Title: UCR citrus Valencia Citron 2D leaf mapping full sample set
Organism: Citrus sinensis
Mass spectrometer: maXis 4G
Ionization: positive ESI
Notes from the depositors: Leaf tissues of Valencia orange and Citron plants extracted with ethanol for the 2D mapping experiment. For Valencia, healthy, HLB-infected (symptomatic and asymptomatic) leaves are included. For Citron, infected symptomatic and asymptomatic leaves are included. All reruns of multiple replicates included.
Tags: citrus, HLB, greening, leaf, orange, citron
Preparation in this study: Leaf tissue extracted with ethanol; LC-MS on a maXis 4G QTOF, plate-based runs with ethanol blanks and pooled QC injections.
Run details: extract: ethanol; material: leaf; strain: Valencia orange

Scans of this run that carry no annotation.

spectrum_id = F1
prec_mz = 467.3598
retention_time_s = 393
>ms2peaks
mz 101.0960 abund 53
mz 117.0899 abund 100
mz 118.0997 abund 17
mz 159.1400 abund 27
mz 175.1287 abund 23
mz 217.1869 abund 32
mz 233.1750 abund 41
mz 313.0347 abund 13
mz 347.0917 abund 14
mz 351.2921 abund 12
mz 355.1222 abund 15
mz 373.1385 abund 27
mz 391.1469 abund 22
mz 394.0723 abund 13
mz 411.0724 abund 12
mz 415.1940 abund 13
mz 419.1424 abund 13
mz 421.1311 abund 12
mz 437.9580 abund 14
mz 465.2430 abund 19
mz 465.2967 abund 12
mz 467.3550 abund 50

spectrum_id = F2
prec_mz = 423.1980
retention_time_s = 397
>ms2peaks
mz 152.9597 abund 6
mz 160.0424 abund 11
mz 177.0417 abund 6
mz 266.9878 abund 7
mz 273.1919 abund 8
mz 309.1255 abund 8
mz 323.1831 abund 9
mz 331.0374 abund 11
mz 331.0665 abund 7
mz 370.9088 abund 8
mz 378.9963 abund 6
mz 381.0026 abund 7
mz 384.0376 abund 7
mz 399.1784 abund 5
mz 407.2796 abund 7
mz 412.7033 abund 6
mz 417.1717 abund 7
mz 423.2007 abund 100

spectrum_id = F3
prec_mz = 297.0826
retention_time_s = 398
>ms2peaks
mz 105.0427 abund 14
mz 189.9785 abund 16
mz 192.0042 abund 13
mz 207.0849 abund 23
mz 208.0344 abund 22
mz 209.0133 abund 20
mz 209.0364 abund 13
mz 210.9931 abund 16
mz 225.0445 abund 46
mz 226.0466 abund 19
mz 230.0003 abund 17
mz 248.9817 abund 27
mz 265.0216 abund 14
mz 266.9994 abund 50
mz 268.0023 abund 30
mz 269.0007 abund 29
mz 281.0493 abund 58
mz 282.0521 abund 36
mz 283.0283 abund 100
mz 284.0261 abund 19
mz 285.0391 abund 21
mz 297.0842 abund 56

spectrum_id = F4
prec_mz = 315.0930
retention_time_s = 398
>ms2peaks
mz 162.9288 abund 3
mz 169.0344 abund 3
mz 178.9677 abund 5
mz 191.0067 abund 6
mz 191.9916 abund 3
mz 207.0322 abund 36
mz 209.0140 abund 21
mz 210.0138 abund 4
mz 211.0123 abund 4
mz 223.0642 abund 100
mz 224.0624 abund 11
mz 225.0441 abund 77
mz 226.0490 abund 13
mz 227.0239 abund 16
mz 228.0453 abund 5
mz 248.9902 abund 4
mz 281.0502 abund 11
mz 283.0327 abund 4
mz 299.0627 abund 19
mz 300.0599 abund 6
mz 300.1013 abund 3
mz 301.0619 abund 7

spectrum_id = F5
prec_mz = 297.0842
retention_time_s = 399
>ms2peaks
mz 91.0606 abund 13
mz 120.0870 abund 9
mz 123.1088 abund 11
mz 196.0069 abund 12
mz 205.0167 abund 11
mz 207.0368 abund 15
mz 209.0155 abund 17
mz 211.0005 abund 12
mz 211.0674 abund 9
mz 225.0442 abund 10
mz 226.0466 abund 18
mz 229.9931 abund 9
mz 242.8874 abund 9
mz 248.9915 abund 47
mz 265.0223 abund 31
mz 267.0022 abund 67
mz 281.0493 abund 100
mz 282.0446 abund 31
mz 283.0328 abund 63
mz 284.0050 abund 9
mz 284.0349 abund 18
mz 285.0275 abund 21

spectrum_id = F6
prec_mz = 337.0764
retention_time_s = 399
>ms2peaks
mz 121.9588 abund 4
mz 152.9507 abund 2
mz 195.0377 abund 4
mz 229.0002 abund 3
mz 229.0705 abund 4
mz 258.9927 abund 4
mz 268.0927 abund 5
mz 277.0740 abund 2
mz 279.0084 abund 4
mz 281.0471 abund 5
mz 287.0475 abund 5
mz 295.1255 abund 5
mz 297.9784 abund 5
mz 307.1637 abund 4
mz 319.3002 abund 2
mz 321.0650 abund 4
mz 334.9536 abund 6
mz 335.0577 abund 8
mz 337.0763 abund 100

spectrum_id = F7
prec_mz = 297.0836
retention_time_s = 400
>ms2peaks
mz 109.1027 abund 18
mz 143.0895 abund 17
mz 185.0260 abund 15
mz 209.0147 abund 56
mz 213.0127 abund 18
mz 223.0291 abund 38
mz 225.0425 abund 18
mz 248.9906 abund 35
mz 249.9921 abund 35
mz 250.9948 abund 14
mz 261.0435 abund 12
mz 266.9858 abund 18
mz 270.0083 abund 20
mz 281.0552 abund 100
mz 282.0456 abund 36
mz 283.0543 abund 55
mz 283.9905 abund 12
mz 284.0373 abund 27
mz 284.1546 abund 18
mz 285.0200 abund 12
mz 291.9955 abund 18
mz 297.0823 abund 44

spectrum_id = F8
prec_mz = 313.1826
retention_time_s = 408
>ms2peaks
mz 85.1020 abund 20
mz 91.0527 abund 53
mz 92.0599 abund 12
mz 105.0336 abund 9
mz 149.0624 abund 11
mz 160.0152 abund 12
mz 177.0224 abund 10
mz 186.9722 abund 11
mz 223.0620 abund 18
mz 257.1456 abund 13
mz 265.2110 abund 7
mz 267.1867 abund 15
mz 278.1720 abund 11
mz 281.0453 abund 7
mz 291.1812 abund 7
mz 295.0938 abund 7
mz 295.1656 abund 9
mz 295.2190 abund 12
mz 311.2019 abund 11
mz 313.1821 abund 100

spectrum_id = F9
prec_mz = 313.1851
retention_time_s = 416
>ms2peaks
mz 91.0528 abund 26
mz 99.0824 abund 19
mz 105.0292 abund 8
mz 181.0367 abund 11
mz 185.0241 abund 8
mz 191.1486 abund 10
mz 194.9016 abund 10
mz 213.0443 abund 7
mz 221.1185 abund 8
mz 227.8587 abund 9
mz 229.1740 abund 8
mz 231.0719 abund 13
mz 243.1977 abund 8
mz 271.1262 abund 7
mz 290.9688 abund 7
mz 293.2132 abund 100
mz 294.2173 abund 28
mz 295.1516 abund 8
mz 300.2008 abund 10
mz 304.8719 abund 8
mz 305.1569 abund 7
mz 313.1853 abund 98

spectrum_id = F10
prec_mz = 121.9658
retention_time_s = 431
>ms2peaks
mz 80.9341 abund 9
mz 80.9464 abund 11
mz 81.0306 abund 5
mz 116.9543 abund 11
mz 119.0406 abund 11
mz 121.9661 abund 100

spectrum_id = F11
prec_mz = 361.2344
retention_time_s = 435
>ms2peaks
mz 173.1436 abund 7
mz 229.0272 abund 10
mz 253.0487 abund 5
mz 260.0046 abund 7
mz 276.0142 abund 9
mz 276.8965 abund 5
mz 301.0826 abund 6
mz 302.0839 abund 6
mz 331.0497 abund 11
mz 335.8672 abund 6
mz 344.0700 abund 5
mz 344.1273 abund 5
mz 347.2028 abund 5
mz 354.1585 abund 7
mz 359.2189 abund 51
mz 361.2396 abund 100

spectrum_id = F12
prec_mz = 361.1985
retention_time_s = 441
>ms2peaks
mz 169.0224 abund 9
mz 188.0469 abund 8
mz 192.9443 abund 5
mz 239.1810 abund 10
mz 250.9906 abund 9
mz 305.1491 abund 15
mz 306.1462 abund 14
mz 316.2243 abund 5
mz 343.0767 abund 8
mz 344.1034 abund 6
mz 359.1275 abund 7
mz 359.2189 abund 16
mz 361.1986 abund 100
